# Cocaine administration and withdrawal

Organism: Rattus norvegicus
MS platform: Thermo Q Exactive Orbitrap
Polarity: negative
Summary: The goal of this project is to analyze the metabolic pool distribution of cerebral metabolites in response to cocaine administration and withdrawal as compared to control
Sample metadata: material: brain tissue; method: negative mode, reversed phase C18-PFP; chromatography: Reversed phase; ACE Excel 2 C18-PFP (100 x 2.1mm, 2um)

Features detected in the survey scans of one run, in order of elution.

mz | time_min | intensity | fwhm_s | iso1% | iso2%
167.1 | 5.47 | 1.5e4 | 3 | - | -
213.2 | 5.47 | 1.5e4 | 11 | - | -
313.4 | 5.47 | 1.4e4 | 3 | - | -
933.5 | 5.49 | 2.5e4 | 3 | - | -
383.4 | 5.49 | 2.0e4 | 4 | - | -
642.5 | 5.49 | 1.5e4 | 2 | - | -
918.2 | 5.49 | 1.4e4 | 6 | - | -
662.9 | 5.49 | 3.1e4 | 2 | - | -
828.2 | 5.49 | 2.9e4 | 4 | - | -
621.1 | 5.49 | 2.9e4 | 1 | - | -
938.6 | 5.49 | 2.7e4 | 5 | - | -
315.2 | 5.49 | 2.4e4 | 2 | - | -
229.2 | 5.49 | 2.4e4 | 1 | - | -
837.5 | 5.49 | 1.5e4 | 4 | - | -
475.3 | 5.49 | 1.5e4 | 1 | - | -
460.5 | 5.49 | 1.4e4 | 3 | - | -
797.7 | 5.49 | 1.1e4 | 2 | - | -
830.5 | 5.50 | 2.8e4 | 5 | - | -
301.4 | 5.50 | 2.8e4 | 2 | - | -
888.3 | 5.50 | 1.7e4 | 5 | - | -
299.3 | 5.50 | 1.7e4 | 2 | - | -
917.4 | 5.50 | 1.4e4 | 2 | - | -
982.3 | 5.50 | 1.1e4 | 2 | - | -
529.6 | 5.50 | 9.6e3 | 2 | - | -
396.5 | 5.50 | 9.4e3 | 2 | - | -
143.1 | 5.50 | 9.2e3 | 4 | - | -
617.0 | 5.50 | 7.7e3 | 2 | - | -
425.4 | 5.50 | 7.6e3 | 2 | - | -
879.6 | 5.51 | 2.2e4 | 3 | - | -
635.8 | 5.51 | 1.9e4 | 2 | - | -
865.4 | 5.51 | 1.4e4 | 4 | - | -
291.3 | 5.51 | 1.3e4 | 2 | - | -
401.3 | 5.51 | 1.1e4 | 2 | - | -
914.4 | 5.51 | 9.9e3 | 5 | - | -
629.2 | 5.51 | 9.1e3 | 3 | - | -
406.4 | 5.51 | 7.2e3 | 2 | - | -
422.4 | 5.51 | 5.7e3 | 4 | - | -
533.7 | 5.51 | 1.6e4 | 4 | - | -
670.4 | 5.51 | 1.0e4 | 2 | - | -
925.7 | 5.51 | 9.5e3 | 3 | - | -
632.0 | 5.51 | 7.9e3 | 4 | - | -
387.3 | 5.51 | 7.9e3 | 3 | - | -
508.5 | 5.51 | 7.6e3 | 3 | - | -
803.5 | 5.51 | 7.1e3 | 3 | - | -
762.7 | 5.51 | 6.8e3 | 4 | - | -
721.6 | 5.51 | 6.3e3 | 4 | - | -
780.8 | 5.51 | 6.0e3 | 5 | - | -
482.4 | 5.51 | 5.6e3 | 3 | - | -
699.6 | 5.52 | 2.6e4 | 8 | - | -
883.8 | 5.52 | 2.1e4 | 4 | 44 | -
816.4 | 5.52 | 1.7e4 | 3 | - | -
809.1 | 5.52 | 1.2e4 | 2 | - | -
556.3 | 5.52 | 9.5e3 | 2 | - | -
770.7 | 5.52 | 9.2e3 | 2 | 73 | -
360.4 | 5.52 | 9.0e3 | 2 | - | -
697.3 | 5.52 | 8.6e3 | 2 | - | -
796.8 | 5.52 | 8.5e3 | 2 | - | -
397.3 | 5.52 | 8.3e3 | 5 | - | -
324.4 | 5.52 | 8.0e3 | 3 | - | -
567.7 | 5.52 | 6.7e3 | 3 | - | -
595.3 | 5.52 | 6.3e3 | 2 | - | -
916.4 | 5.52 | 3.4e4 | 5 | - | -
819.5 | 5.52 | 3.1e4 | 7 | - | -
903.8 | 5.52 | 2.6e4 | 7 | - | -
879.4 | 5.52 | 2.4e4 | 3 | - | -
830.2 | 5.52 | 2.1e4 | 6 | - | -
852.4 | 5.52 | 2.1e4 | 3 | - | -
842.0 | 5.52 | 1.9e4 | 6 | - | -
955.8 | 5.52 | 1.1e4 | 5 | - | -
348.5 | 5.52 | 1.1e4 | 5 | - | -
675.6 | 5.52 | 1.0e4 | 4 | - | -
758.8 | 5.52 | 9.8e3 | 4 | - | -
925.3 | 5.52 | 9.3e3 | 2 | - | -
467.2 | 5.52 | 9.2e3 | 2 | - | -
398.3 | 5.52 | 8.8e3 | 4 | - | -
828.9 | 5.52 | 8.4e3 | 3 | - | -
950.5 | 5.52 | 8.0e3 | 5 | - | -
165.1 | 5.52 | 7.9e3 | 3 | - | -
509.4 | 5.52 | 5.5e3 | 6 | - | -
684.9 | 5.53 | 3.6e4 | 4 | 64 | -
898.4 | 5.53 | 2.7e4 | 4 | - | -
939.0 | 5.53 | 2.4e4 | 3 | 75 | -
603.3 | 5.53 | 1.9e4 | 2 | - | -
790.8 | 5.53 | 1.6e4 | 4 | - | -
532.9 | 5.53 | 1.4e4 | 3 | - | -
368.3 | 5.53 | 1.4e4 | 2 | - | -
824.2 | 5.53 | 1.3e4 | 2 | - | -
809.8 | 5.53 | 1.1e4 | 4 | - | -
947.9 | 5.53 | 1.0e4 | 5 | - | -
435.5 | 5.53 | 9.1e3 | 2 | - | -
777.4 | 5.53 | 9.0e3 | 2 | - | -
350.6 | 5.53 | 6.9e3 | 2 | - | -
618.6 | 5.53 | 6.2e3 | 3 | - | -
419.3 | 5.53 | 5.9e3 | 5 | - | -
349.3 | 5.53 | 5.6e3 | 5 | - | -
854.0 | 5.54 | 2.3e4 | 3 | - | -
845.5 | 5.54 | 2.1e4 | 2 | - | -
661.0 | 5.54 | 1.8e4 | 4 | - | -
372.3 | 5.54 | 1.6e4 | 3 | - | -
369.3 | 5.54 | 1.1e4 | 2 | - | -
